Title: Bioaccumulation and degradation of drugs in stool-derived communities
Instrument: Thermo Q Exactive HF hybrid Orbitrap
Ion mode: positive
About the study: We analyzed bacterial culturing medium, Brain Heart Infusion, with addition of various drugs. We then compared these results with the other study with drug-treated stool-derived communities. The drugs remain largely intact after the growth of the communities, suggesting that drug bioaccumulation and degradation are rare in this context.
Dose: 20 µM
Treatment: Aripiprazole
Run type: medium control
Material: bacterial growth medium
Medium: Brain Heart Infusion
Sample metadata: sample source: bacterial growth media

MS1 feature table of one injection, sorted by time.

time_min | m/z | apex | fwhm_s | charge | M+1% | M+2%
2.03 | 366.2250 | 7.8e5 | 2 | - | - | -
2.03 | 267.1690 | 5.9e5 | 4 | - | - | -
2.03 | 207.1129 | 5.9e5 | 4 | - | - | -
2.03 | 692.3985 | 5.8e5 | 3 | 1 | 51 | -
2.03 | 408.2494 | 5.1e5 | 5 | - | - | -
2.03 | 113.0478 | 5.0e5 | 2 | - | - | -
2.03 | 453.2822 | 4.8e5 | 2 | - | - | -
2.03 | 165.1136 | 4.6e5 | 3 | - | - | -
2.03 | 717.4554 | 4.5e5 | 2 | - | - | -
2.03 | 434.2768 | 4.2e5 | 4 | - | - | -
2.03 | 152.0707 | 4.2e5 | 3 | - | - | -
2.03 | 289.2233 | 4.0e5 | 2 | - | - | -
2.03 | 148.0605 | 3.8e5 | 6 | - | - | -
2.04 | 303.2391 | 3.0e6 | 2 | 1 | 16 | -
2.04 | 452.2506 | 1.9e6 | 5 | 1 | 30 | -
2.04 | 287.1423 | 8.5e5 | 6 | - | - | -
2.04 | 531.3292 | 8.2e5 | 3 | - | - | -
2.04 | 644.4132 | 7.4e5 | 3 | - | - | -
2.04 | 240.1019 | 6.1e5 | 2 | - | - | -
2.04 | 60.0579 | 5.6e5 | 4 | - | - | -
2.04 | 137.0709 | 5.3e5 | 2 | - | - | -
2.04 | 400.2919 | 5.2e5 | 4 | - | - | -
2.04 | 199.0714 | 5.2e5 | 5 | - | - | -
2.04 | 301.1550 | 4.3e5 | 2 | - | - | -
2.04 | 118.3172 | 3.5e5 | 2 | - | - | -
2.05 | 540.3756 | 9.7e5 | 3 | 1 | 34 | -
2.05 | 348.1555 | 8.5e5 | 3 | 1 | 20 | -
2.05 | 327.2390 | 7.8e5 | 3 | - | - | -
2.05 | 332.2081 | 7.8e5 | 2 | - | - | -
2.05 | 166.1339 | 6.4e5 | 5 | - | - | -
2.05 | 259.1291 | 4.5e5 | 4 | - | - | -
2.05 | 251.1139 | 4.5e5 | 3 | - | - | -
2.05 | 417.2497 | 3.9e5 | 6 | - | - | -
2.05 | 124.0872 | 4.4e6 | 2 | - | - | -
2.05 | 378.2390 | 3.7e6 | 3 | 1 | 20 | -
2.05 | 228.1707 | 1.8e6 | 2 | - | - | -
2.05 | 401.2760 | 1.2e6 | 2 | 1 | 18 | -
2.05 | 158.0813 | 7.1e5 | 10 | - | - | -
2.05 | 120.0657 | 6.4e5 | 11 | - | - | -
2.05 | 233.0591 | 6.1e5 | 5 | - | - | -
2.05 | 228.1231 | 4.4e5 | 3 | - | - | -
2.05 | 436.2917 | 4.2e5 | 3 | - | - | -
2.05 | 492.2907 | 3.8e5 | 5 | - | - | -
2.05 | 98.8298 | 3.4e5 | 4 | - | - | -
2.05 | 98.0604 | 3.3e5 | 6 | - | - | -
2.06 | 445.2448 | 1.4e6 | 4 | 2 | 57 | -
2.06 | 249.0905 | 1.3e6 | 3 | - | - | -
2.06 | 496.3240 | 9.3e5 | 3 | 1 | 24 | -
2.06 | 303.1340 | 8.4e5 | 2 | - | - | -
2.06 | 392.1819 | 6.4e5 | 3 | - | - | -
2.06 | 523.3609 | 5.6e5 | 2 | - | - | -
2.06 | 435.2604 | 4.6e5 | 3 | - | - | -
2.06 | 180.1019 | 4.0e5 | 2 | - | - | -
2.06 | 243.0798 | 3.9e5 | 3 | - | - | -
2.07 | 268.1293 | 2.2e6 | 3 | 1 | 16 | 10
2.07 | 498.3289 | 2.0e6 | 3 | 1 | 23 | -
2.07 | 131.1180 | 1.8e6 | 4 | - | - | -
2.07 | 232.1182 | 1.4e6 | 3 | - | - | -
2.07 | 228.0980 | 6.6e5 | 3 | - | - | -
2.07 | 101.0713 | 6.3e5 | 8 | - | - | -
2.07 | 126.0776 | 5.9e5 | 2 | - | - | -
2.07 | 684.3723 | 5.0e5 | 2 | - | - | -
2.07 | 678.4190 | 4.9e5 | 3 | 1 | 41 | -
2.07 | 208.1082 | 4.2e5 | 2 | - | - | -
2.07 | 316.1869 | 3.8e5 | 4 | - | - | -
2.07 | 194.0925 | 3.9e6 | 3 | 1 | 13 | -
2.07 | 140.0707 | 2.9e6 | 3 | - | - | -
2.07 | 174.1238 | 1.5e6 | 3 | - | - | -
2.07 | 151.0867 | 1.2e6 | 3 | - | - | -
2.07 | 213.1234 | 1.1e6 | 3 | - | - | -
2.07 | 185.1285 | 7.9e5 | 3 | - | - | -
2.07 | 359.2080 | 7.4e5 | 2 | - | - | -
2.07 | 154.1088 | 5.6e5 | 2 | - | - | -
2.07 | 324.1456 | 5.5e5 | 2 | - | - | -
2.07 | 273.1446 | 4.7e5 | 5 | - | - | -
2.07 | 157.0972 | 4.5e5 | 3 | - | - | -
2.07 | 385.2086 | 4.3e5 | 12 | - | - | -
2.07 | 429.2349 | 4.3e5 | 4 | - | - | -
2.07 | 352.1657 | 3.5e5 | 2 | - | - | -
2.07 | 186.1125 | 3.4e5 | 3 | - | - | -
2.08 | 171.1129 | 3.1e6 | 3 | - | - | -
2.08 | 113.0712 | 2.0e6 | 3 | - | - | -
2.08 | 210.1126 | 1.5e6 | 3 | - | - | -
2.08 | 282.1926 | 1.1e6 | 3 | - | - | -
2.08 | 155.1180 | 1.1e6 | 3 | - | - | -
2.08 | 239.0849 | 1.0e6 | 3 | - | - | -
2.08 | 106.0866 | 8.2e5 | 3 | - | - | -
2.08 | 415.2917 | 8.1e5 | 5 | 1 | 28 | -
2.08 | 414.2235 | 7.6e5 | 3 | - | - | -
2.08 | 532.3139 | 6.7e5 | 3 | - | - | -
2.08 | 708.4299 | 4.7e5 | 3 | 1 | 33 | -
2.08 | 126.0915 | 4.3e5 | 3 | - | - | -
2.08 | 288.1013 | 3.8e5 | 3 | - | - | -
2.09 | 636.3395 | 4.7e6 | 3 | 1 | 39 | 10
2.09 | 314.0918 | 3.7e6 | 3 | 1 | 13 | -
2.09 | 377.1458 | 2.4e6 | 3 | 1 | 17 | -
2.09 | 273.1269 | 2.0e6 | 3 | - | - | -
2.09 | 172.0969 | 1.2e6 | 3 | - | - | -
2.09 | 238.1187 | 8.3e5 | 2 | - | - | -
2.09 | 270.2177 | 7.6e5 | 3 | - | - | -
